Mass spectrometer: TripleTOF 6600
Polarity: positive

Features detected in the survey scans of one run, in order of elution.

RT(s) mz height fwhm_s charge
265 417.639 2.4e3 3 2
265 366.137 2.1e3 3 2
265 464.401 2.0e3 3 -
265 503.243 1.9e3 3 -
265 402.664 1.8e3 3 2
265 533.751 1.7e3 4 2
265 534.002 1.6e3 4 -
265 381.675 1.6e3 3 2
265 427.202 1.6e3 4 -
265 458.410 1.4e3 2 -
265 427.403 1.4e3 3 -
265 179.047 1.4e3 3 -
265 589.737 1.4e3 3 -
265 585.992 1.3e3 3 2
265 461.809 1.3e3 4 -
265 772.995 1.3e3 2 3
265 278.762 1.3e3 3 3
265 458.611 1.2e3 3 -
265 585.744 1.2e3 4 -
265 278.115 1.2e3 3 -
265 464.803 1.1e3 4 1
266 678.290 5.5e3 4 2
266 625.778 2.7e3 3 2
266 362.149 1.1e3 4 2
267 421.746 9.7e3 4 -
267 337.398 4.7e3 4 -
267 337.598 3.7e3 4 -
267 464.238 2.7e3 23 -
267 422.246 2.3e3 4 -
267 337.799 2.2e3 4 -
267 561.657 2.1e3 4 3
267 560.300 5.4e3 3 1
267 328.192 3.2e3 4 2
267 328.443 2.1e3 3 -
267 437.253 1.9e3 3 3
267 299.628 1.7e3 3 2
267 280.655 1.6e3 4 -
269 352.681 2.4e3 4 2
269 427.162 2.1e3 4 1
269 464.573 1.3e3 21 -
269 704.353 1.1e3 4 1
270 472.227 2.0e3 4 2
270 392.242 1.5e3 3 3
270 385.583 1.1e3 3 3
271 181.024 4.5e3 10 1
272 486.222 9.5e3 4 2
272 486.472 8.1e3 4 2
272 389.179 8.0e3 4 -
272 389.380 7.0e3 4 -
272 389.580 4.6e3 4 -
272 463.905 3.6e3 24 -
272 389.780 2.1e3 4 -
272 647.959 1.5e3 4 3
272 490.471 1.3e3 4 -
272 609.325 2.1e3 3 2
272 490.221 1.3e3 4 2
272 373.214 1.1e3 4 -
272 368.213 1.1e3 3 -
273 525.271 3.9e3 3 2
273 498.008 1.2e3 12 -
274 522.809 9.6e3 4 2
274 319.435 8.2e3 4 2
274 333.425 7.4e3 4 2
274 364.451 5.5e3 3 2
274 444.229 5.3e3 4 3
274 319.686 5.2e3 4 -
274 333.676 5.0e3 4 -
274 449.553 4.6e3 3 3
274 364.702 4.5e3 3 -
274 337.417 3.9e3 4 2
274 485.598 2.5e3 3 3
274 337.166 2.2e3 4 -
274 494.299 2.1e3 4 2
274 337.668 2.1e3 4 -
274 438.906 2.0e3 3 -
274 439.569 1.9e3 4 -
274 322.932 1.8e3 4 -
274 657.856 1.7e3 4 2
274 338.193 1.6e3 3 -
274 323.182 1.5e3 3 -
274 665.840 1.5e3 4 2
274 329.928 1.3e3 3 -
274 221.126 1.3e3 4 -
274 497.757 1.3e3 12 2
274 465.788 1.2e3 4 -
274 359.948 1.2e3 3 -
275 399.221 4.5e3 4 2
275 263.148 4.2e3 4 3
275 446.729 3.0e3 4 2
275 395.134 1.4e3 4 -
275 266.483 1.1e3 4 -
276 388.212 3.1e3 7 1
276 902.425 3.0e3 4 1
276 351.475 2.7e3 3 3
276 278.091 2.6e3 4 2
276 338.826 2.0e3 3 3
276 389.777 1.5e3 3 -
276 414.765 1.1e3 3 -
276 356.798 1.1e3 3 -
277 620.320 9.5e3 3 1
